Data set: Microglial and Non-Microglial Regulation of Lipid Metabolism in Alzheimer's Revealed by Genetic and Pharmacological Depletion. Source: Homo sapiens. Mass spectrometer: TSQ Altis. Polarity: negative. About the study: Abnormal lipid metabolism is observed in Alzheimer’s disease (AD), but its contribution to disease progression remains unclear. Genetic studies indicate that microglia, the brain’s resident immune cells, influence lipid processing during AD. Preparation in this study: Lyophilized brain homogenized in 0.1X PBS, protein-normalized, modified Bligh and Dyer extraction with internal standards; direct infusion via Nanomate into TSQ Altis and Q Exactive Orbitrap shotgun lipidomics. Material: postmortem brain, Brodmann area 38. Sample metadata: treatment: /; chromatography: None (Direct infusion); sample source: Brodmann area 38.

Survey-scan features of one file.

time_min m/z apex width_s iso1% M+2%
0.49 705.2 7.2e4 7 - -
0.49 927.4 3.8e4 12 - -
0.49 721.8 2.3e4 3 - -
0.51 731.5 1.1e5 11 73 -
0.51 678.1 8.2e4 6 - -
0.51 674.5 7.4e4 18 - -
0.51 607.4 6.3e4 9 - -
0.51 663.2 5.8e4 16 - -
0.51 626.1 5.4e4 21 - -
0.51 875.7 4.7e4 13 - -
0.51 991.2 4.2e4 2 66 -
0.51 972.3 4.0e4 18 - -
0.51 949.5 3.2e4 14 - -
0.51 958.4 3.1e4 12 97 -
0.52 695.8 7.2e4 9 - -
0.52 704.3 6.1e4 9 - -
0.52 823.2 5.8e4 6 - -
0.52 621.2 5.6e4 18 - -
0.52 630.4 5.6e4 18 - -
0.52 650.0 5.2e4 6 - -
0.52 655.3 4.9e4 12 - -
0.52 998.8 4.0e4 6 - -
0.53 786.0 1.3e5 20 - -
0.53 619.4 1.0e5 7 - -
0.53 620.3 6.9e4 20 - -
0.53 611.2 6.8e4 26 - -
0.53 901.8 5.0e4 14 - -
0.53 642.7 4.6e4 18 - -
0.53 957.8 4.6e4 13 - -
0.55 735.5 9.6e4 17 - -
0.55 651.2 6.6e4 15 - -
0.55 682.1 6.0e4 14 - -
0.55 654.5 5.5e4 11 - -
0.55 665.9 4.7e4 9 - -
0.55 929.6 3.8e4 9 - -
0.55 636.5 3.5e4 14 - -
0.56 699.5 1.2e5 22 - -
0.56 713.5 8.8e4 18 - -
0.56 802.9 7.9e4 15 - -
0.56 873.7 6.4e4 8 - -
0.56 735.7 5.7e4 9 - -
0.56 618.6 5.0e4 5 - -
0.56 901.4 4.6e4 7 - -
0.56 987.4 4.5e4 6 - -
0.56 950.6 4.3e4 9 93 -
0.56 944.6 4.2e4 16 - -
0.56 962.1 3.5e4 19 - -
0.56 927.9 2.8e4 11 - -
0.56 996.1 2.5e4 4 - -
0.57 712.1 8.7e4 13 - -
0.57 677.7 8.6e4 14 - -
0.57 732.0 8.1e4 8 - -
0.57 713.1 6.9e4 7 - -
0.57 831.6 6.8e4 33 - -
0.57 673.4 6.7e4 22 - -
0.57 846.1 6.3e4 6 - -
0.57 690.6 6.0e4 14 - -
0.57 871.2 5.1e4 4 - -
0.57 992.8 3.3e4 9 - -
0.57 941.9 3.2e4 10 - -
0.57 983.3 3.1e4 3 - -
0.59 647.5 6.8e4 15 - -
0.59 957.1 6.7e4 7 - -
0.59 621.7 5.3e4 9 - -
0.59 640.4 5.2e4 14 - -
0.59 897.4 5.1e4 5 - -
0.59 856.1 5.1e4 6 - -
0.59 900.6 4.1e4 20 - -
0.60 758.8 8.1e4 20 - -
0.60 952.5 4.9e4 6 - -
0.60 945.8 3.6e4 5 - -
0.61 658.2 9.6e4 5 - -
0.61 719.6 9.1e4 11 - -
0.61 665.5 6.9e4 6 - -
0.61 661.2 4.7e4 3 - -
0.61 946.8 4.2e4 7 - -
0.61 961.6 4.0e4 11 - -
0.63 827.0 8.6e4 6 - -
0.63 759.3 8.5e4 15 - -
0.63 622.5 4.9e4 5 - -
0.63 930.8 4.6e4 18 - -
0.63 650.9 3.7e4 6 - -
0.63 965.0 3.7e4 10 - -
0.63 971.1 3.6e4 14 - -
0.63 960.3 3.0e4 9 - -
0.64 637.0 5.2e4 13 - -
0.64 655.7 5.1e4 5 - -
0.64 977.1 4.5e4 8 - -
0.65 867.6 7.2e4 32 - -
0.65 660.9 6.1e4 6 - -
0.65 898.4 5.7e4 9 - -
0.65 999.3 3.8e4 16 - -
0.65 926.6 3.8e4 7 - -
0.65 972.8 3.6e4 12 - -
0.65 986.5 3.1e4 8 - -
0.65 963.4 2.7e4 10 - -
0.67 827.4 6.8e4 9 - -
0.67 705.7 5.5e4 25 - -
0.67 668.6 4.5e4 14 - -
0.67 979.6 4.4e4 11 - -
0.67 662.8 4.0e4 9 - -
0.67 942.9 3.7e4 10 - -
0.67 668.0 3.7e4 10 - -
0.68 619.9 9.6e4 8 - -
0.68 603.0 8.1e4 5 - -
0.68 720.1 7.4e4 12 - -
0.68 664.8 6.7e4 13 - -
0.68 631.5 6.6e4 10 - -
0.68 703.2 6.4e4 6 - -
0.68 981.8 3.1e4 9 - -
0.68 916.2 2.3e4 6 - -
0.69 761.9 6.4e4 10 - -
0.69 663.9 5.9e4 27 - -
0.69 648.4 5.1e4 8 - -
0.69 974.0 3.8e4 10 78 -
0.69 958.8 3.6e4 9 - -
0.69 971.9 3.5e4 10 - -
0.69 934.5 3.3e4 4 - -
0.71 605.1 8.1e4 22 - -
0.71 673.0 6.8e4 14 - -
0.71 625.0 6.5e4 12 - -
0.71 696.6 4.6e4 14 - -
0.71 989.4 4.6e4 7 75 -
0.71 988.0 4.5e4 10 - -
0.71 992.8 4.2e4 6 - -
0.71 966.2 3.4e4 17 - -
0.71 991.6 3.4e4 5 - -
0.71 961.2 2.4e4 6 - -
0.72 923.8 4.0e4 4 - -
0.72 969.1 2.9e4 12 - -
0.73 606.2 6.7e4 21 - -
0.73 879.7 4.8e4 17 - -
0.73 940.8 4.4e4 10 - -
0.73 986.7 4.2e4 18 - -
0.73 616.7 4.0e4 6 - -
0.75 601.9 8.0e4 5 - -
0.75 645.2 6.4e4 20 - -
0.75 893.3 5.4e4 6 - -
0.75 667.5 5.1e4 6 - -
0.75 856.9 4.7e4 14 - -
0.75 646.0 4.5e4 13 - -
0.75 965.4 2.2e4 7 - -
0.76 617.7 7.0e4 24 - -
0.76 649.4 6.6e4 14 - -
0.76 616.2 6.1e4 14 - -
0.76 670.2 5.2e4 12 - -
0.76 894.0 5.1e4 9 - -
0.76 874.3 4.8e4 6 - -
0.76 972.7 3.5e4 12 - -
0.76 984.9 3.4e4 8 - -
0.76 945.9 2.9e4 6 - -
0.76 994.8 2.7e4 7 - -
0.78 630.8 8.0e4 5 - -
0.78 949.4 3.6e4 6 - -
0.78 985.3 3.4e4 10 - -
0.78 987.7 3.1e4 7 - -
0.79 658.1 6.0e4 7 - -
0.79 610.0 5.6e4 19 - -
0.79 926.8 4.7e4 6 63 -
0.79 969.7 4.1e4 6 - -
0.80 784.3 1.7e5 18 - -
0.80 655.3 6.0e4 18 - -
0.80 643.1 4.9e4 14 - -
0.80 982.7 3.3e4 8 96 -
0.80 896.2 3.0e4 11 - -
0.80 998.4 2.2e4 11 - -
0.82 607.3 8.1e4 4 58 -
0.82 880.7 6.2e4 6 - -
0.82 625.8 3.3e4 9 - -
0.83 620.3 7.6e4 10 - -
0.83 692.8 5.7e4 8 - -
0.83 939.9 4.0e4 10 - -
0.84 785.9 8.9e4 4 - -
0.84 920.5 6.5e4 12 - -
0.84 665.4 6.1e4 10 - -
0.84 905.4 6.1e4 4 - -
0.84 637.1 5.7e4 2 - -
0.84 620.9 5.4e4 6 - -
0.86 798.8 1.6e5 9 - -
0.86 656.1 5.3e4 13 - -
0.86 973.6 3.3e4 10 - -
0.88 695.0 6.6e4 8 - -
0.88 980.1 3.2e4 4 - -
0.90 916.4 4.7e4 7 - -
0.90 879.3 4.0e4 9 - -
0.91 902.5 7.6e4 17 - -
0.91 867.1 5.4e4 6 - -
0.91 651.0 5.0e4 5 - -
0.91 893.4 4.5e4 5 - -
0.91 955.5 4.3e4 13 - -
0.91 984.7 2.8e4 6 - -
0.92 629.7 6.9e4 10 - -
0.92 954.1 3.6e4 14 - -
